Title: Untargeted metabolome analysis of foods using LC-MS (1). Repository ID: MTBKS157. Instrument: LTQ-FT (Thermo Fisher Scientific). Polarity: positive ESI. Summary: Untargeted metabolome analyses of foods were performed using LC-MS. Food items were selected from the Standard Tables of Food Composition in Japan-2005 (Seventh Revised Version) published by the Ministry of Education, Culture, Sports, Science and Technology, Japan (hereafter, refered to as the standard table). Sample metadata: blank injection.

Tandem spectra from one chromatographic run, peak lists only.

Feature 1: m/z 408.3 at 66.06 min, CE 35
155.2; 19
157.2; 36
159.2; 9
176.1; 11
226.1; 15
278.1; 11
320.4; 31
341.3; 55
356.9; 22
359.1; 37
367.0; 37
374.5; 52
388.9; 41
390.4; 100

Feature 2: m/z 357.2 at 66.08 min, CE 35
315.9; 4
321.3; 10
338.7; 5
339.4; 100

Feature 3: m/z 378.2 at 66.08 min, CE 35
125.2; 18
136.9; 14
153.1; 21
161.1; 17
172.8; 14
179.2; 25
183.1; 22
199.2; 19
223.2; 38
289.1; 16
329.1; 27
342.0; 22
360.3; 100
360.9; 58

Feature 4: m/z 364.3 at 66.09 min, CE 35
171.1; 54
208.7; 19
215.0; 26
223.3; 26
235.0; 23
265.1; 22
277.1; 26
307.1; 30
314.9; 19
318.7; 20
328.5; 44
329.3; 20
346.1; 100
347.1; 91

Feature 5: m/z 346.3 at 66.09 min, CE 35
137.2; 27
149.1; 70
199.2; 44
253.2; 33
255.1; 23
272.1; 26
293.1; 58
297.2; 47
299.8; 47
311.0; 81
315.1; 35
326.3; 70
328.6; 37
329.2; 100

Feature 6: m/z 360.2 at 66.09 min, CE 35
211.2; 10
214.2; 15
235.2; 14
251.2; 11
269.0; 19
271.2; 9
275.3; 9
289.3; 31
311.1; 40
324.9; 82
325.5; 13
329.3; 10
342.2; 100
343.1; 72

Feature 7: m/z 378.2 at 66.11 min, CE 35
109.3; 100
135.0; 34
140.8; 43
170.9; 78
188.3; 51
211.1; 61
230.9; 16
239.1; 52
283.3; 55
288.8; 26
290.4; 24
343.3; 37
357.2; 21
360.9; 99

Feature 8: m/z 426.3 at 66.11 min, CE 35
144.0; 24
149.3; 23
177.2; 42
235.5; 29
243.0; 14
246.1; 9
285.2; 9
311.3; 9
316.4; 17
381.4; 11
382.5; 14
398.4; 26
408.1; 100
417.9; 59

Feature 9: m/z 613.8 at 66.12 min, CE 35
209.1; 77
337.3; 56
339.5; 68
344.2; 48
361.2; 29
409.4; 51
415.4; 100
419.2; 52
494.6; 33
542.0; 45
567.2; 29
570.6; 51
577.0; 55
595.1; 40

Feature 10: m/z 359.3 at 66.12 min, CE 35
145.1; 13
221.1; 12
231.4; 11
247.1; 16
257.7; 15
271.1; 27
283.2; 24
285.1; 10
289.4; 28
310.7; 22
324.9; 41
328.9; 20
342.0; 100
343.0; 52

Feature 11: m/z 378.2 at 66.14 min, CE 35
123.0; 18
138.9; 11
141.2; 17
144.5; 11
150.9; 14
213.2; 13
237.2; 12
239.3; 12
278.9; 15
288.6; 26
332.0; 13
342.7; 32
360.3; 100
361.3; 37

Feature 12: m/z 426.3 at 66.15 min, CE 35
331.3; 18
339.5; 77
366.6; 22
405.3; 100
408.3; 60

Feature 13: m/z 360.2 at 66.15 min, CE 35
135.0; 15
139.3; 17
141.2; 11
219.0; 12
225.9; 13
236.9; 14
241.1; 12
252.7; 15
257.1; 18
263.0; 13
325.1; 100
329.4; 14
342.2; 73
343.1; 31

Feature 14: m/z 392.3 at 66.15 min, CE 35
149.1; 77
161.1; 100
167.9; 32
181.1; 24
231.2; 36
238.2; 26
261.6; 30
278.9; 38
279.7; 37
280.5; 29
288.1; 36
343.1; 87
361.1; 36
374.2; 34

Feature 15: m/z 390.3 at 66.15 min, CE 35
285.0; 10
313.3; 18
341.3; 73
355.4; 100
373.0; 32

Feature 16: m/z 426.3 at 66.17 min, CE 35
148.9; 19
195.3; 31
204.0; 56
265.0; 31
270.1; 10
271.2; 16
332.3; 9
334.9; 30
340.3; 16
353.2; 25
380.6; 24
382.3; 48
408.2; 100
409.2; 17

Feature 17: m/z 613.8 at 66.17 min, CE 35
282.9; 29
309.3; 21
347.5; 84
418.4; 100
423.4; 23
432.5; 95
443.9; 21
455.4; 54
499.3; 42
513.7; 21
554.0; 34
582.4; 79
585.7; 23
596.0; 50

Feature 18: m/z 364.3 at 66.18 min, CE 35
126.8; 10
234.0; 21
252.4; 18
253.3; 10
277.4; 11
302.6; 12
312.8; 15
315.2; 13
318.3; 10
323.1; 10
329.0; 28
335.0; 14
346.2; 100
347.2; 22

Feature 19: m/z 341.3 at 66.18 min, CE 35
146.9; 6
247.2; 4
305.4; 4
323.3; 100

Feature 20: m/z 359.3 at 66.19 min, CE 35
251.2; 5
284.2; 6
323.5; 12
341.2; 100

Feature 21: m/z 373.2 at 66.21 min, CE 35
173.3; 9
189.1; 36
225.2; 17
263.4; 16
265.1; 26
313.5; 16
315.5; 71
328.3; 6
331.8; 26
337.3; 51
355.2; 100
365.0; 12

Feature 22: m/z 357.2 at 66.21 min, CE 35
140.7; 7
163.0; 5
172.9; 5
175.0; 9
226.6; 4
251.2; 12
287.5; 12
313.1; 6
318.0; 4
323.3; 9
341.3; 100

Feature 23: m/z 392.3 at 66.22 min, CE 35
148.9; 68
150.1; 47
167.0; 100
167.8; 35
185.1; 17
207.3; 19
210.8; 44
233.4; 19
261.5; 27
278.4; 17
308.3; 16
357.0; 18
357.7; 16
374.4; 99

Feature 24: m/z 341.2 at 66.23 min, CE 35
135.2; 4
147.2; 4
247.4; 7
270.4; 5
287.2; 7
295.2; 6
323.2; 100

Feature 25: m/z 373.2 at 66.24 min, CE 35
161.2; 7
212.9; 9
259.4; 6
279.0; 7
281.4; 9
288.2; 7
297.2; 13
304.2; 6
310.7; 9
313.1; 7
337.2; 17
355.1; 100
356.2; 10
364.4; 11

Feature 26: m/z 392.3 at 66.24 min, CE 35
131.2; 13
148.9; 98
150.1; 29
155.1; 24
156.8; 14
167.0; 65
183.1; 25
277.8; 16
280.1; 35
328.9; 20
338.8; 27
343.3; 100
351.1; 23
357.0; 32

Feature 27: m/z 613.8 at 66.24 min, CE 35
269.8; 57
318.1; 54
385.4; 100
482.8; 47
525.1; 28
572.2; 53
577.3; 77
584.1; 56
596.8; 21

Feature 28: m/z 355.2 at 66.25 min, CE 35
225.2; 8
243.1; 5
261.1; 4
295.0; 5
314.0; 18
319.3; 16
337.3; 100

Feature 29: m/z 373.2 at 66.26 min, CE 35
160.8; 7
223.3; 7
265.5; 16
279.3; 9
281.3; 15
283.3; 7
301.1; 6
326.9; 7
332.1; 11
337.3; 19
342.3; 9
343.4; 6
355.0; 100
356.3; 15

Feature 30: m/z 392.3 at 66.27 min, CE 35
143.1; 20
148.9; 23
174.7; 63
191.0; 24
193.3; 13
197.1; 37
261.0; 16
261.9; 41
279.6; 100
280.4; 76
329.0; 24
330.4; 15
350.1; 44
357.0; 37

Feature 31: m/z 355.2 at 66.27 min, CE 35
157.3; 7
253.1; 5
295.1; 8
309.2; 4
313.9; 66
319.4; 9
331.5; 11
336.2; 9
337.3; 100

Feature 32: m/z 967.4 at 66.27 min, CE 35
753.4; 100

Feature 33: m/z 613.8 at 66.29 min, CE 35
201.3; 38
238.1; 58
317.1; 26
353.1; 31
396.9; 39
441.5; 33
480.5; 41
567.2; 100
575.2; 38
576.7; 33
578.6; 64
590.6; 48
595.3; 48
596.8; 21

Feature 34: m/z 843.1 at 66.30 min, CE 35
232.8; 20
461.9; 12
604.3; 30
694.2; 18
761.4; 51
806.4; 100
814.0; 17
824.1; 55

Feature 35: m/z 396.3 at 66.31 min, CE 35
161.3; 72
189.1; 33
217.2; 28
235.0; 25
327.1; 17
331.1; 56
346.9; 46
350.0; 32
365.6; 100
378.2; 66

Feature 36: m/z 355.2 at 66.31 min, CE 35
227.2; 6
243.3; 5
251.0; 6
309.3; 5
313.9; 40
337.2; 100

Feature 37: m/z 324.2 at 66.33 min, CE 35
268.1; 100

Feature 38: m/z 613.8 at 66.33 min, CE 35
349.1; 39
382.3; 60
399.5; 17
408.8; 68
484.4; 67
528.3; 32
533.5; 42
557.5; 32
566.8; 100
579.4; 18
595.3; 23
596.3; 57

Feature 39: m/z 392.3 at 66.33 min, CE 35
142.8; 16
148.9; 100
149.9; 99
161.1; 37
167.0; 13
179.3; 22
193.2; 17
260.7; 16
279.0; 15
280.0; 100
343.0; 24
372.2; 32
374.1; 24
375.0; 22

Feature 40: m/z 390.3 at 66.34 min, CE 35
123.0; 10
149.2; 10
157.0; 7
199.2; 13
254.9; 8
323.1; 29
341.2; 100
344.0; 7
349.1; 12
354.2; 16
355.4; 84
359.5; 26
372.4; 83
373.1; 61

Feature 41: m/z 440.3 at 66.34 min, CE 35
285.2; 10
367.1; 17
377.3; 19
387.2; 17
422.2; 100
422.9; 6

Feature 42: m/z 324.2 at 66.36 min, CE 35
212.1; 4
268.1; 100

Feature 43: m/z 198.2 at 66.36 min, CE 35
71.2; 23
83.0; 100
84.9; 22
93.1; 24
95.1; 18
97.0; 74
107.1; 17
111.0; 52
120.9; 24
124.1; 26
125.0; 24
142.1; 19
162.9; 18
180.4; 42

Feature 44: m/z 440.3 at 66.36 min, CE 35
159.2; 10
161.2; 25
184.8; 41
217.3; 10
237.1; 25
243.1; 34
354.2; 17
370.2; 10
376.5; 36
379.9; 20
394.2; 42
404.5; 30
422.1; 100
440.4; 17

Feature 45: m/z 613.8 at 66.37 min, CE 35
415.1; 13
497.7; 100

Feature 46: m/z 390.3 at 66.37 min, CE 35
136.7; 12
183.3; 32
189.8; 21
223.0; 45
312.1; 10
318.2; 18
323.3; 37
326.8; 24
341.3; 100
354.8; 98
355.5; 20
358.8; 12
372.9; 18

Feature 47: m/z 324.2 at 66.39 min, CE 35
268.2; 100

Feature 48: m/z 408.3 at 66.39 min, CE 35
127.1; 11
271.3; 15
285.2; 13
323.2; 19
325.8; 11
327.3; 11
341.2; 28
347.3; 10
355.0; 14
364.8; 11
367.1; 14
373.0; 29
390.3; 100
391.2; 51

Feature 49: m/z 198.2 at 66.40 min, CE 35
69.0; 29
79.0; 10
81.0; 35
83.0; 41
85.9; 13
92.9; 20
95.0; 20
97.0; 91
106.9; 100
111.2; 34
121.2; 39
125.1; 27
149.7; 63
180.2; 45

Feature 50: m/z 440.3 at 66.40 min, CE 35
148.9; 20
194.8; 20
204.1; 20
243.3; 14
339.5; 10
353.4; 43
415.9; 11
421.2; 17
422.1; 100
422.8; 9
423.5; 23
430.7; 35
437.9; 10
440.1; 43

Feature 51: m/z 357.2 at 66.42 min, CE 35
245.1; 5
263.4; 4
315.8; 7
321.1; 5
339.3; 100

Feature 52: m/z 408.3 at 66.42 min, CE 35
265.4; 10
285.3; 34
294.9; 10
297.4; 23
341.0; 41
355.5; 27
372.9; 46
381.0; 16
389.4; 15
390.5; 100
397.3; 13

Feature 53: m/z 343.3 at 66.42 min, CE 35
325.3; 100

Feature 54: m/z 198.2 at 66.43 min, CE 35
68.8; 27
83.0; 42
85.6; 29
93.0; 23
95.0; 23
97.0; 100
107.1; 18
110.9; 56
121.1; 21
125.0; 35
127.7; 13
138.1; 9
139.0; 23
181.2; 12

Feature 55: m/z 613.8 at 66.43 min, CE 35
173.0; 17
250.1; 6
353.3; 12
545.9; 22
553.3; 47
567.3; 30
576.6; 27
595.2; 100
599.9; 9
604.6; 47

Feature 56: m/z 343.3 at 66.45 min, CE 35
307.4; 8
325.3; 100

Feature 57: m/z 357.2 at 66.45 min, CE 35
321.2; 10
339.3; 100

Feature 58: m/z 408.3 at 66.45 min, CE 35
159.2; 8
175.2; 8
251.0; 18
255.5; 23
266.4; 24
291.2; 12
322.1; 30
323.3; 33
332.2; 36
341.2; 12
355.0; 39
359.3; 40
390.4; 33
391.3; 100

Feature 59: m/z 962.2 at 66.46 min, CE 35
317.5; 100

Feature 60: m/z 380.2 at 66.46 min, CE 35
114.9; 7
263.5; 6
295.4; 11
320.5; 6
328.4; 11
331.3; 6
336.2; 10
339.4; 21
344.2; 14
345.2; 10
356.9; 11
362.6; 100
363.5; 9
371.4; 10

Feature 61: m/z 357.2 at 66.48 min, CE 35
321.3; 17
339.2; 100

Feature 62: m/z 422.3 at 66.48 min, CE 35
154.9; 56
257.3; 71
283.2; 88
285.1; 52
292.4; 45
301.4; 77
311.4; 40
337.1; 52
350.2; 100
355.3; 49
357.2; 56
386.9; 88
391.0; 60
404.9; 61

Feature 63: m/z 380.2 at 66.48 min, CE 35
125.1; 13
136.9; 14
225.2; 8
227.3; 14
248.4; 9
302.5; 7
309.5; 11
321.4; 9
328.5; 16
329.1; 6
339.2; 19
343.9; 18
345.3; 18
362.6; 100

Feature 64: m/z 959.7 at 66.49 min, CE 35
334.7; 75
533.2; 100
819.1; 27

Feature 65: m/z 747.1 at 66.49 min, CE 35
513.2; 14
663.0; 52
691.3; 29
701.4; 15
728.2; 19
738.7; 100
739.7; 97

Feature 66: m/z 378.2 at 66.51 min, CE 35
123.2; 19
145.1; 36
151.1; 33
165.1; 56
169.1; 45
184.1; 28
195.0; 22
247.1; 18
284.5; 33
288.5; 17
306.4; 18
342.9; 81
360.4; 100
361.2; 50

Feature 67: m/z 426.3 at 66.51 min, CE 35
196.9; 12
199.0; 14
283.9; 42
296.3; 16
352.3; 19
359.4; 38
363.5; 16
377.2; 48
379.9; 17
384.7; 10
390.6; 22
408.7; 58
409.5; 15
417.5; 100

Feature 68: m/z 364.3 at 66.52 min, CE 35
119.0; 63
123.0; 24
203.0; 39
209.3; 100
223.6; 27
243.0; 49
246.2; 56
260.1; 39
270.4; 25
323.4; 71
328.6; 71
345.9; 76

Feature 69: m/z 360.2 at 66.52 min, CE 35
140.8; 12
212.1; 24
223.3; 22
235.3; 21
256.0; 23
289.3; 69
295.5; 13
304.2; 13
310.9; 23
316.3; 41
324.8; 50
329.1; 39
342.1; 100
343.1; 82

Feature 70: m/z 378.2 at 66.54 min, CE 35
144.9; 33
147.0; 22
153.1; 33
161.2; 30
169.3; 43
175.2; 22
181.2; 19
325.1; 19
329.1; 21
332.6; 18
342.3; 22
343.2; 54
360.3; 100
361.2; 84

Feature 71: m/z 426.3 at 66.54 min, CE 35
131.0; 26
165.1; 40
184.7; 100
188.0; 22
201.0; 23
324.1; 30
408.3; 50
409.4; 78

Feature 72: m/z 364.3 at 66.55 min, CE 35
106.9; 20
112.8; 25
139.1; 63
161.1; 28
173.0; 19
217.1; 34
277.3; 29
315.2; 48
318.1; 66
322.5; 27
328.4; 100
345.9; 98
347.1; 23
355.4; 55

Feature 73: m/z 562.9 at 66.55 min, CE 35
259.0; 29
356.7; 29
405.3; 32
419.3; 32
431.3; 14
459.6; 32
477.1; 28
489.4; 40
503.7; 69
517.2; 13
536.0; 100
545.0; 33
547.3; 21

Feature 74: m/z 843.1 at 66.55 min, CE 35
671.8; 100

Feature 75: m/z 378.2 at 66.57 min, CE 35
143.0; 34
179.0; 8
183.1; 7
216.9; 12
264.1; 27
288.9; 90
342.9; 36
347.5; 12
349.5; 9
361.0; 100

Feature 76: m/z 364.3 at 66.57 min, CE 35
157.2; 12
180.1; 12
259.1; 12
277.1; 18
286.9; 14
291.9; 18
297.2; 13
307.1; 17
322.6; 16
323.3; 21
328.7; 42
329.3; 12
346.0; 100
347.1; 55

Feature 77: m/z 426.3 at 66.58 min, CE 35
161.1; 11
215.2; 13
263.2; 10
288.3; 15
310.1; 22
329.5; 31
336.1; 11
381.4; 19
382.1; 35
391.4; 21
398.1; 8
408.2; 100
409.2; 8
410.2; 24

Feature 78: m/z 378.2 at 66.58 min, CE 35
167.8; 14
181.1; 32
218.6; 28
235.9; 25
252.3; 14
282.5; 14
294.7; 41
329.2; 16
331.2; 15
339.1; 47
344.1; 11
357.0; 12
362.4; 100
363.3; 28

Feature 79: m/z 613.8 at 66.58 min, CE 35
267.2; 34
287.4; 8
415.2; 35
427.0; 18
441.0; 28
467.2; 9
496.1; 37
528.5; 54
554.4; 39
567.4; 52
596.3; 100

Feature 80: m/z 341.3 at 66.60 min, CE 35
132.9; 6
199.0; 8
211.2; 9
217.4; 4
285.5; 4
295.3; 7
297.3; 5
305.3; 9
323.3; 100

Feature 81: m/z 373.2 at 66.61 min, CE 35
189.0; 8
198.9; 8
211.1; 7
236.9; 7
265.2; 9
281.0; 15
281.6; 13
296.0; 15
311.5; 11
324.4; 10
332.3; 29
337.1; 48
339.2; 13
355.1; 100

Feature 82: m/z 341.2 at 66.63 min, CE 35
211.0; 6
283.1; 6
323.3; 100

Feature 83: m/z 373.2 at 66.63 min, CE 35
155.3; 7
207.1; 6
265.1; 10
267.2; 6
279.3; 5
281.2; 6
285.2; 9
295.6; 5
314.0; 6
327.3; 14
337.4; 8
355.2; 100
356.4; 10
357.6; 5

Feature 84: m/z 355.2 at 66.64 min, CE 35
227.1; 5
309.1; 5
313.3; 10
314.0; 35
327.2; 9
337.2; 100

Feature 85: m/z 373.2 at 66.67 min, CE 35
161.2; 5
253.2; 8
263.3; 5
279.1; 4
281.3; 16
284.9; 6
324.1; 9
337.3; 16
355.3; 100
365.3; 8

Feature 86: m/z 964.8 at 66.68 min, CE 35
684.5; 23
829.5; 15
938.2; 100

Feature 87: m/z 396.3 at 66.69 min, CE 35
295.5; 10
337.6; 22
378.4; 100

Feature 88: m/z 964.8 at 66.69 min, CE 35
391.9; 29
464.2; 32
732.1; 100
866.5; 29

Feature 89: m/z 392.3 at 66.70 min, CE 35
136.9; 14
149.1; 100
150.0; 29
163.0; 15
167.0; 22
259.3; 13
267.4; 10
279.0; 31
280.0; 30
343.0; 32
357.0; 31
371.1; 15
374.3; 53
375.5; 38

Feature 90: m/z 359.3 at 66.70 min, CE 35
247.3; 7
251.1; 29
265.3; 18
310.1; 4
323.2; 19
328.3; 7
332.5; 12
341.3; 100

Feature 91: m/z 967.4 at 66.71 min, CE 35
679.1; 27
725.6; 44
737.0; 82
904.5; 100
